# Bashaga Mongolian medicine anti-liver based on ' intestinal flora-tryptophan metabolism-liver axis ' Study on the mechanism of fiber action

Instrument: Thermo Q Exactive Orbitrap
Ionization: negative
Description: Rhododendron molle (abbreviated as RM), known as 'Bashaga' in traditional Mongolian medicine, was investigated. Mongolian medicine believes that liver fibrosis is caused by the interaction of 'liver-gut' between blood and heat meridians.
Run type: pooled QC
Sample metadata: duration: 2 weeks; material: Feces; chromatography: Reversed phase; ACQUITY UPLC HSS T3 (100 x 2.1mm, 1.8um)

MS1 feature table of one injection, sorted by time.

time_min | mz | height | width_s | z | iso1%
7.87 | 293.2486 | 6.0e4 | 11 | - | -
7.87 | 551.3951 | 5.9e4 | 82 | - | -
7.87 | 245.9040 | 4.2e4 | 17 | - | -
7.87 | 476.7758 | 3.6e4 | 61 | - | -
7.87 | 492.3100 | 3.0e4 | 9 | - | -
7.91 | 561.3276 | 3.3e5 | 9 | - | -
7.91 | 493.3016 | 2.6e5 | 11 | 1 | 20
7.91 | 373.2383 | 2.4e5 | 9 | - | -
7.91 | 524.3354 | 1.7e5 | 9 | - | -
7.91 | 526.3519 | 1.5e5 | 9 | - | -
7.91 | 339.2540 | 9.7e4 | 9 | - | -
7.91 | 393.2762 | 7.8e4 | 9 | - | -
7.91 | 465.7866 | 4.7e4 | 26 | - | -
7.91 | 631.3093 | 3.9e4 | 9 | - | -
7.91 | 465.3209 | 3.3e4 | 48 | - | -
7.91 | 565.3739 | 2.9e4 | 33 | - | -
7.91 | 447.1694 | 2.8e4 | 22 | - | -
7.95 | 405.3008 | 2.1e5 | 13 | 1 | 24
7.95 | 557.2732 | 1.1e5 | 13 | - | -
7.95 | 247.1701 | 1.1e5 | 9 | - | -
7.95 | 463.3430 | 9.2e4 | 17 | - | -
7.95 | 454.0538 | 7.7e4 | 13 | - | -
7.95 | 456.0507 | 6.6e4 | 13 | - | -
7.95 | 393.1375 | 5.3e4 | 11 | - | -
7.95 | 421.2962 | 4.6e4 | 20 | - | -
7.95 | 451.3056 | 3.9e4 | 22 | - | -
7.95 | 494.1060 | 3.6e4 | 26 | - | -
7.95 | 251.8458 | 3.3e4 | 57 | - | -
7.95 | 197.9056 | 2.9e4 | 33 | - | -
7.95 | 395.7805 | 2.7e4 | 11 | - | -
7.95 | 394.8903 | 2.3e4 | 13 | - | -
7.98 | 471.3478 | 3.0e5 | 9 | - | -
7.98 | 205.8391 | 1.3e5 | 13 | - | -
7.98 | 240.9018 | 1.3e5 | 107 | - | -
7.98 | 265.2172 | 1.1e5 | 15 | 1 | 26
7.98 | 127.8690 | 6.0e4 | 39 | - | -
7.98 | 521.3480 | 5.6e4 | 33 | - | -
7.98 | 343.2292 | 5.1e4 | 20 | - | -
7.98 | 199.8503 | 4.8e4 | 15 | - | -
7.98 | 203.7984 | 4.3e4 | 35 | - | -
7.98 | 180.8301 | 4.1e4 | 15 | - | -
7.98 | 655.4779 | 3.9e4 | 33 | - | -
7.98 | 126.8798 | 3.5e4 | 46 | - | -
8.02 | 453.3012 | 4.6e5 | 6 | - | -
8.02 | 375.2540 | 3.8e5 | 11 | 1 | 23
8.02 | 566.2190 | 2.2e5 | 9 | 1 | 30
8.02 | 534.2811 | 1.6e5 | 9 | - | -
8.02 | 551.2715 | 7.3e4 | 20 | - | -
8.02 | 177.8439 | 5.2e4 | 30 | - | -
8.02 | 396.1607 | 5.1e4 | 24 | - | -
8.02 | 120.8975 | 4.5e4 | 28 | - | -
8.05 | 422.1084 | 4.8e5 | 22 | 1 | 21
8.05 | 543.0984 | 3.0e5 | 11 | 1 | 23
8.05 | 432.1370 | 1.8e5 | 15 | 1 | 23
8.05 | 440.1501 | 1.8e5 | 11 | - | -
8.05 | 465.1559 | 1.8e5 | 11 | 1 | 27
8.05 | 380.1659 | 1.7e5 | 13 | 1 | 28
8.05 | 449.1272 | 1.7e5 | 15 | 1 | 35
8.05 | 442.1660 | 1.6e5 | 15 | 1 | 27
8.05 | 414.1583 | 1.5e5 | 13 | - | -
8.05 | 577.0784 | 1.1e5 | 11 | - | -
8.05 | 331.2312 | 1.1e5 | 15 | - | -
8.05 | 464.3157 | 1.0e5 | 9 | - | -
8.05 | 482.1460 | 9.8e4 | 13 | - | -
8.05 | 438.1716 | 9.4e4 | 13 | - | -
8.05 | 395.1728 | 9.3e4 | 11 | - | -
8.05 | 445.1743 | 8.8e4 | 22 | - | -
8.05 | 459.1563 | 8.6e4 | 22 | - | -
8.05 | 387.1393 | 7.4e4 | 11 | - | -
8.05 | 426.1023 | 6.3e4 | 20 | - | -
8.05 | 504.3093 | 6.1e4 | 11 | - | -
8.05 | 179.8410 | 6.0e4 | 33 | - | -
8.05 | 169.8330 | 5.1e4 | 13 | - | -
8.05 | 457.2963 | 4.3e4 | 43 | - | -
8.05 | 479.2832 | 4.0e4 | 11 | - | -
8.09 | 293.2123 | 3.7e5 | 11 | 1 | 19
8.09 | 458.0853 | 2.0e5 | 22 | 1 | 42
8.09 | 473.3267 | 1.4e5 | 11 | - | -
8.09 | 560.0888 | 1.3e5 | 11 | 1 | 21
8.09 | 416.1428 | 1.2e5 | 15 | 1 | 33
8.09 | 497.0937 | 1.1e5 | 13 | - | -
8.09 | 255.1963 | 1.1e5 | 11 | - | -
8.09 | 433.2182 | 1.1e5 | 11 | - | -
8.09 | 462.0788 | 8.2e4 | 11 | - | -
8.09 | 485.3267 | 7.9e4 | 13 | - | -
8.09 | 550.0603 | 6.4e4 | 9 | - | -
8.09 | 439.1422 | 5.6e4 | 17 | - | -
8.09 | 479.1544 | 5.4e4 | 24 | - | -
8.09 | 565.0810 | 4.2e4 | 13 | - | -
8.13 | 562.2235 | 8.2e4 | 13 | - | -
8.13 | 475.3429 | 6.3e4 | 13 | - | -
8.13 | 533.0695 | 5.3e4 | 9 | - | -
8.13 | 439.1742 | 4.5e4 | 13 | - | -
8.16 | 455.2417 | 3.7e5 | 11 | 1 | 23
8.16 | 281.1579 | 2.4e5 | 9 | - | -
8.16 | 601.4107 | 2.1e5 | 9 | 1 | 38
8.16 | 568.3571 | 1.3e5 | 11 | - | -
8.16 | 461.3636 | 5.8e4 | 20 | - | -
8.16 | 489.3223 | 4.1e4 | 22 | - | -
8.20 | 128.0090 | 4.5e5 | 28 | - | -
8.20 | 451.3431 | 1.4e5 | 15 | - | -
8.20 | 499.3639 | 1.0e5 | 11 | - | -
8.20 | 620.3373 | 1.0e5 | 7 | - | -
8.20 | 518.2499 | 6.9e4 | 11 | - | -
8.20 | 285.2436 | 6.3e4 | 9 | - | -
8.20 | 596.1925 | 6.1e4 | 17 | - | -
8.20 | 498.2902 | 5.5e4 | 9 | - | -
8.20 | 363.2754 | 5.2e4 | 9 | - | -
8.20 | 513.2526 | 5.2e4 | 11 | - | -
8.20 | 709.4006 | 4.8e4 | 13 | - | -
8.20 | 301.7274 | 4.6e4 | 22 | - | -
8.20 | 209.8332 | 4.3e4 | 87 | - | -
8.20 | 419.3168 | 3.0e4 | 11 | - | -
8.20 | 197.9057 | 2.8e4 | 30 | - | -
8.20 | 158.9775 | 2.7e4 | 28 | - | -
8.20 | 508.3721 | 2.5e4 | 24 | - | -
8.20 | 138.0185 | 2.4e4 | 17 | - | -
8.24 | 297.7332 | 3.7e5 | 13 | 1 | 14
8.24 | 475.3277 | 3.1e5 | 7 | - | -
8.24 | 295.7362 | 3.1e5 | 13 | 1 | 16
8.24 | 604.1951 | 2.7e5 | 7 | - | -
8.24 | 554.3461 | 2.6e5 | 9 | - | -
8.24 | 568.2176 | 2.0e5 | 9 | 1 | 32
8.24 | 247.8922 | 1.4e5 | 33 | - | -
8.24 | 337.2385 | 1.2e5 | 13 | - | -
8.24 | 207.8361 | 1.1e5 | 52 | - | -
8.24 | 329.2156 | 1.1e5 | 22 | - | -
8.24 | 209.9485 | 9.4e4 | 22 | - | -
8.24 | 595.2368 | 8.7e4 | 9 | 1 | 36
8.24 | 453.3215 | 6.7e4 | 15 | - | -
8.24 | 200.8047 | 6.6e4 | 13 | - | -
8.24 | 249.8487 | 5.8e4 | 20 | - | -
8.24 | 492.1089 | 5.6e4 | 13 | - | -
8.24 | 494.1059 | 5.6e4 | 13 | - | -
8.24 | 605.2650 | 5.4e4 | 7 | - | -
8.24 | 279.7672 | 5.3e4 | 13 | - | -
8.24 | 163.9126 | 5.3e4 | 17 | - | -
8.24 | 241.7931 | 5.0e4 | 69 | - | -
8.24 | 249.8918 | 4.8e4 | 22 | - | -
8.24 | 345.2437 | 4.5e4 | 15 | - | -
8.24 | 246.8949 | 4.4e4 | 30 | - | -
8.24 | 471.3138 | 4.2e4 | 11 | - | -
8.24 | 293.7412 | 4.0e4 | 13 | - | -
8.24 | 277.7702 | 3.5e4 | 26 | - | -
8.24 | 549.3792 | 3.5e4 | 46 | - | -
8.24 | 232.9314 | 2.7e4 | 46 | - | -
8.27 | 401.2697 | 1.9e5 | 7 | - | -
8.27 | 592.3623 | 1.6e5 | 9 | - | -
8.27 | 176.8361 | 1.1e5 | 15 | - | -
8.27 | 125.8720 | 1.1e5 | 33 | - | -
8.27 | 178.8331 | 1.0e5 | 13 | - | -
8.27 | 219.8449 | 8.9e4 | 33 | - | -
8.27 | 505.3534 | 7.4e4 | 20 | - | -
8.27 | 244.8967 | 7.0e4 | 24 | - | -
8.27 | 494.7897 | 5.6e4 | 28 | - | -
8.27 | 499.2682 | 5.2e4 | 11 | - | -
8.27 | 290.8538 | 4.7e4 | 35 | - | -
8.27 | 275.9059 | 4.2e4 | 50 | - | -
8.27 | 245.9029 | 4.2e4 | 59 | - | -
8.27 | 459.3481 | 3.7e4 | 13 | - | -
8.27 | 161.8489 | 3.6e4 | 45 | - | -
8.27 | 495.2784 | 3.1e4 | 9 | - | -
8.27 | 265.1480 | 3.1e4 | 15 | - | -
8.27 | 159.8591 | 2.9e4 | 13 | - | -
8.27 | 243.8942 | 2.9e4 | 28 | - | -
8.31 | 610.3382 | 2.1e5 | 11 | 1 | 36
8.31 | 625.4683 | 1.9e5 | 30 | 1 | 36
8.31 | 552.3674 | 1.1e5 | 9 | - | -
8.31 | 627.3289 | 6.6e4 | 9 | - | -
8.31 | 221.8420 | 6.3e4 | 35 | - | -
8.31 | 157.8619 | 5.7e4 | 54 | - | -
8.31 | 576.2030 | 4.8e4 | 9 | - | -
8.31 | 472.8336 | 4.7e4 | 54 | - | -
8.31 | 362.7838 | 4.6e4 | 61 | - | -
8.31 | 544.2659 | 4.5e4 | 9 | - | -
8.31 | 246.8638 | 4.5e4 | 37 | - | -
8.31 | 370.8391 | 4.3e4 | 20 | - | -
8.31 | 600.3095 | 3.7e4 | 9 | - | -
8.31 | 146.9601 | 3.5e4 | 17 | - | -
8.31 | 476.3141 | 3.4e4 | 9 | - | -
8.31 | 170.8699 | 2.9e4 | 24 | - | -
8.34 | 507.3175 | 4.4e5 | 15 | 1 | 32
8.34 | 243.1963 | 2.6e5 | 11 | - | -
8.34 | 521.2942 | 1.4e5 | 11 | 1 | 36
8.34 | 215.8680 | 1.1e5 | 33 | - | -
8.34 | 225.8969 | 8.1e4 | 33 | - | -
8.34 | 252.9161 | 7.5e4 | 37 | - | -
8.34 | 389.2699 | 6.5e4 | 20 | - | -
8.34 | 242.8873 | 6.5e4 | 30 | 1 | 21
8.34 | 259.8776 | 4.9e4 | 28 | - | -
8.34 | 362.2784 | 4.5e4 | 9 | - | -
8.34 | 163.8459 | 4.3e4 | 41 | - | -
8.34 | 348.8591 | 3.8e4 | 33 | - | -
8.34 | 215.9934 | 3.8e4 | 28 | - | -
8.34 | 299.8245 | 3.4e4 | 17 | - | -
8.34 | 586.3152 | 3.4e4 | 11 | - | -
8.34 | 394.8906 | 3.3e4 | 37 | - | -
8.34 | 129.0181 | 2.9e4 | 63 | - | -
8.34 | 489.8239 | 2.7e4 | 24 | - | -
8.34 | 102.9320 | 2.7e4 | 13 | - | -
8.34 | 263.8662 | 2.5e4 | 28 | - | -
8.38 | 405.3013 | 6.1e4 | 13 | - | -
8.38 | 363.2215 | 5.4e4 | 15 | - | -
8.38 | 631.3095 | 3.9e4 | 9 | - | -
8.38 | 505.3015 | 3.4e4 | 20 | - | -
8.38 | 316.7785 | 2.6e4 | 30 | - | -
8.42 | 595.2888 | 3.7e5 | 11 | 1 | 30
8.42 | 295.2278 | 2.4e5 | 11 | - | -
8.42 | 674.3364 | 1.5e5 | 11 | - | -
8.42 | 525.3214 | 1.0e5 | 9 | - | -
8.42 | 601.2990 | 5.9e4 | 11 | - | -
8.42 | 505.2580 | 3.5e4 | 9 | - | -
8.42 | 622.4402 | 3.4e4 | 41 | - | -
8.42 | 445.2949 | 3.1e4 | 17 | - | -
8.42 | 411.8810 | 2.6e4 | 30 | - | -
8.42 | 119.9063 | 2.5e4 | 9 | - | -
8.45 | 349.2749 | 4.3e5 | 7 | - | -
8.45 | 545.3329 | 1.7e5 | 9 | - | -
8.45 | 395.1529 | 1.4e5 | 9 | - | -
8.45 | 441.1582 | 1.2e5 | 11 | - | -
8.45 | 106.0398 | 9.6e4 | 17 | - | -
8.45 | 383.2802 | 8.8e4 | 7 | - | -
8.45 | 217.8651 | 6.7e4 | 30 | - | -
8.45 | 127.8691 | 6.6e4 | 33 | - | -
8.45 | 475.3064 | 4.0e4 | 28 | - | -
8.45 | 305.1759 | 3.6e4 | 24 | - | -
8.45 | 269.9065 | 3.6e4 | 15 | - | -
8.45 | 227.8941 | 2.7e4 | 17 | - | -
8.45 | 142.8748 | 2.5e4 | 28 | - | -
8.49 | 477.1947 | 2.8e5 | 7 | - | -
8.49 | 450.2990 | 2.5e5 | 13 | 1 | 31
8.49 | 470.3123 | 8.0e4 | 9 | - | -
8.49 | 258.9157 | 7.7e4 | 155 | - | -
8.49 | 453.3217 | 6.2e4 | 11 | - | -
8.49 | 441.2678 | 5.5e4 | 7 | - | -
8.49 | 116.9317 | 4.6e4 | 15 | - | -
8.49 | 598.2991 | 4.1e4 | 9 | - | -
8.49 | 507.2415 | 3.0e4 | 9 | - | -
8.49 | 244.8844 | 2.9e4 | 22 | - | -
8.53 | 554.3181 | 3.0e5 | 9 | 1 | 21
8.53 | 235.9257 | 2.9e5 | 37 | - | -
8.53 | 480.3094 | 2.5e5 | 9 | - | -
8.53 | 265.1809 | 2.5e5 | 7 | - | -
8.53 | 433.2958 | 1.6e5 | 9 | - | -
8.53 | 527.3029 | 1.4e5 | 24 | - | -
8.53 | 533.2578 | 1.4e5 | 13 | 1 | 30
8.53 | 338.8588 | 1.2e5 | 120 | - | -
8.53 | 391.2856 | 9.0e4 | 9 | - | -
8.53 | 491.3226 | 7.8e4 | 13 | - | -
8.53 | 319.2280 | 6.1e4 | 9 | - | -
8.53 | 465.3038 | 5.8e4 | 50 | - | -
8.53 | 325.1842 | 5.5e4 | 50 | - | -
8.53 | 161.8837 | 5.4e4 | 30 | - | -
8.53 | 467.2408 | 5.4e4 | 9 | - | -
8.53 | 189.9308 | 4.2e4 | 48 | - | -
8.53 | 627.4825 | 3.5e4 | 19 | - | -
8.53 | 233.9302 | 2.6e4 | 15 | - | -
8.53 | 294.8305 | 2.6e4 | 13 | - | -
8.56 | 339.2539 | 5.0e5 | 9 | 1 | 19
8.56 | 431.3167 | 2.4e5 | 9 | - | -
8.56 | 432.2788 | 2.2e5 | 9 | - | -
8.56 | 407.2801 | 4.7e4 | 13 | - | -
8.56 | 493.2631 | 4.4e4 | 15 | - | -
8.56 | 387.2541 | 3.9e4 | 11 | - | -
8.56 | 235.8435 | 3.6e4 | 30 | - | -
8.60 | 257.2121 | 2.9e5 | 9 | 1 | 15
8.60 | 580.3614 | 2.8e4 | 13 | - | -
8.60 | 248.9216 | 2.7e4 | 73 | - | -
8.60 | 509.3245 | 2.7e4 | 28 | - | -
8.63 | 477.3586 | 1.9e5 | 11 | - | -
8.63 | 458.0664 | 1.3e5 | 11 | - | -
8.63 | 456.0698 | 1.2e5 | 9 | - | -
8.63 | 414.1272 | 8.3e4 | 15 | - | -
8.63 | 424.1556 | 7.8e4 | 17 | - | -
8.67 | 128.0090 | 4.9e5 | 20 | - | -
8.67 | 507.3169 | 4.3e5 | 9 | - | -
8.67 | 395.1530 | 1.9e5 | 11 | 1 | 23
8.67 | 463.3793 | 8.7e4 | 22 | - | -
8.67 | 524.3077 | 6.5e4 | 17 | - | -
8.67 | 410.2522 | 6.2e4 | 15 | - | -
8.67 | 442.1893 | 5.3e4 | 19 | - | -
8.67 | 130.0399 | 3.4e4 | 22 | - | -
8.67 | 411.2528 | 3.3e4 | 15 | - | -
8.67 | 232.8251 | 2.6e4 | 22 | - | -
8.67 | 525.3793 | 2.6e4 | 19 | - | -
8.67 | 224.8031 | 2.4e4 | 22 | - | -
8.70 | 112.9843 | 3.8e5 | 85 | - | -
8.70 | 150.8885 | 3.7e5 | 9 | - | -
8.70 | 536.1319 | 3.2e5 | 9 | - | -
8.70 | 367.2465 | 3.0e5 | 9 | - | -
8.70 | 538.1290 | 2.6e5 | 9 | - | -
8.70 | 138.8889 | 1.6e5 | 9 | - | -
8.70 | 152.8855 | 1.3e5 | 9 | - | -
8.70 | 469.2571 | 1.2e5 | 22 | 1 | 20
8.70 | 447.1900 | 1.1e5 | 9 | - | -
8.70 | 623.4524 | 1.1e5 | 89 | - | -
8.70 | 120.8954 | 1.0e5 | 9 | - | -
8.70 | 134.8986 | 9.3e4 | 6 | - | -
8.70 | 347.2591 | 8.8e4 | 11 | - | -
8.70 | 176.8425 | 8.1e4 | 30 | - | -
8.70 | 621.4367 | 7.5e4 | 56 | - | -
8.70 | 178.8426 | 7.0e4 | 9 | - | -
8.70 | 226.8298 | 6.9e4 | 9 | - | -
8.70 | 621.1454 | 6.7e4 | 9 | - | -
8.70 | 492.1092 | 6.2e4 | 35 | - | -
8.70 | 535.3091 | 5.7e4 | 15 | - | -
8.70 | 501.3202 | 4.4e4 | 24 | - | -
8.70 | 134.8514 | 4.3e4 | 19 | - | -
8.70 | 353.2154 | 3.8e4 | 11 | - | -
8.70 | 323.2593 | 3.7e4 | 11 | - | -
8.70 | 268.7789 | 3.7e4 | 24 | - | -
8.70 | 619.4206 | 3.6e4 | 24 | - | -
8.70 | 191.9278 | 3.1e4 | 15 | - | -
8.74 | 295.2278 | 4.0e5 | 11 | 1 | 14
8.74 | 545.3327 | 2.5e5 | 13 | - | -
8.74 | 647.3619 | 1.9e5 | 17 | 1 | 49
8.74 | 459.3116 | 1.3e5 | 13 | - | -
8.74 | 601.4107 | 1.2e5 | 13 | - | -
8.74 | 459.3480 | 1.1e5 | 11 | - | -
8.74 | 494.1059 | 5.8e4 | 13 | - | -
8.74 | 463.3430 | 5.4e4 | 19 | - | -
8.74 | 533.3847 | 4.6e4 | 26 | - | -
8.74 | 257.8564 | 2.5e4 | 41 | - | -
8.78 | 337.1998 | 2.9e5 | 6 | - | -
8.78 | 543.3692 | 1.9e5 | 9 | - | -
8.78 | 568.3615 | 1.6e5 | 9 | - | -
8.78 | 380.2805 | 7.2e4 | 9 | - | -
8.78 | 229.9006 | 6.6e4 | 43 | - | -
8.78 | 352.1350 | 6.5e4 | 11 | - | -
8.78 | 232.8584 | 5.9e4 | 11 | - | -
8.78 | 340.8545 | 4.6e4 | 39 | - | -
8.78 | 552.4006 | 4.2e4 | 11 | - | -
8.78 | 593.3683 | 4.0e4 | 9 | - | -
8.78 | 499.3092 | 4.0e4 | 15 | - | -
8.78 | 523.3085 | 3.5e4 | 37 | - | -
8.78 | 202.9056 | 2.4e4 | 19 | - | -
8.81 | 479.3378 | 2.8e5 | 17 | 1 | 34
8.81 | 250.1446 | 1.7e5 | 9 | - | -
8.81 | 504.2968 | 1.4e5 | 6 | - | -
8.81 | 387.2906 | 1.0e5 | 9 | - | -
8.81 | 435.3486 | 6.7e4 | 9 | - | -
8.81 | 509.2917 | 4.2e4 | 24 | - | -
8.85 | 580.3338 | 2.8e5 | 11 | 1 | 34
8.85 | 461.3275 | 1.9e5 | 9 | - | -
8.85 | 562.1043 | 9.7e4 | 15 | - | -
8.85 | 177.8439 | 9.4e4 | 17 | - | -
8.85 | 453.1395 | 5.5e4 | 13 | - | -
8.88 | 467.1719 | 4.7e5 | 11 | - | -
8.88 | 435.2337 | 4.5e5 | 13 | - | -
8.88 | 398.1763 | 4.5e5 | 13 | - | -
8.88 | 447.1898 | 4.4e5 | 11 | - | -
8.88 | 464.0943 | 4.1e5 | 13 | - | -
8.88 | 440.1868 | 3.8e5 | 13 | - | -
8.88 | 499.1092 | 3.4e5 | 9 | 1 | 36
8.88 | 451.3274 | 3.4e5 | 9 | - | -
8.88 | 545.1142 | 3.2e5 | 13 | 1 | 35
8.88 | 416.1731 | 2.5e5 | 13 | - | -
8.88 | 444.1813 | 2.4e5 | 11 | 1 | 39
8.88 | 354.1876 | 2.4e5 | 6 | - | -
8.88 | 420.1553 | 2.3e5 | 9 | - | -
8.88 | 471.3476 | 2.2e5 | 9 | - | -
8.88 | 491.3374 | 2.1e5 | 9 | 1 | 42
8.88 | 442.1659 | 2.0e5 | 11 | - | -
8.88 | 451.1431 | 1.8e5 | 11 | - | -
8.88 | 433.2956 | 1.7e5 | 15 | 1 | 33
8.88 | 436.1494 | 1.7e5 | 13 | - | -
8.88 | 389.1545 | 1.6e5 | 13 | - | -
8.88 | 443.3169 | 1.6e5 | 13 | - | -
8.88 | 553.3151 | 1.4e5 | 9 | - | -
8.88 | 449.1849 | 1.3e5 | 9 | - | -
8.88 | 464.1803 | 1.1e5 | 13 | - | -
8.88 | 179.8408 | 1.1e5 | 15 | - | -
8.88 | 469.1719 | 8.7e4 | 9 | - | -
8.88 | 396.1836 | 7.9e4 | 6 | - | -
8.88 | 507.2338 | 7.3e4 | 13 | - | -
8.88 | 513.2886 | 7.0e4 | 9 | - | -
8.88 | 461.1718 | 6.9e4 | 15 | - | -
8.88 | 624.4557 | 6.0e4 | 52 | - | -
8.88 | 515.1767 | 5.9e4 | 15 | - | -
8.88 | 503.3401 | 5.7e4 | 22 | - | -
8.88 | 119.8986 | 4.9e4 | 9 | - | -
8.88 | 539.1724 | 3.7e4 | 11 | - | -
8.88 | 579.4266 | 2.8e4 | 30 | - | -
8.92 | 481.1703 | 2.5e5 | 9 | - | -
8.92 | 428.1871 | 1.8e5 | 11 | - | -
8.92 | 483.1652 | 9.5e4 | 9 | - | -
8.92 | 557.3149 | 8.6e4 | 15 | - | -
8.92 | 567.0968 | 7.8e4 | 9 | - | -
8.92 | 365.2698 | 5.1e4 | 13 | - | -
8.92 | 461.3637 | 4.0e4 | 11 | - | -
8.96 | 543.2781 | 4.7e5 | 9 | - | -
8.96 | 135.9698 | 4.6e5 | 13 | - | -
8.96 | 218.8759 | 4.6e5 | 9 | - | -
8.96 | 118.8984 | 3.9e5 | 11 | - | -
8.96 | 608.1882 | 3.7e5 | 9 | - | -
8.96 | 578.2467 | 2.0e5 | 6 | - | -
8.96 | 595.2373 | 1.9e5 | 9 | 1 | 47
8.96 | 194.9051 | 1.8e5 | 11 | - | -
8.96 | 152.8855 | 1.8e5 | 11 | - | -
8.96 | 120.8954 | 1.8e5 | 11 | - | -
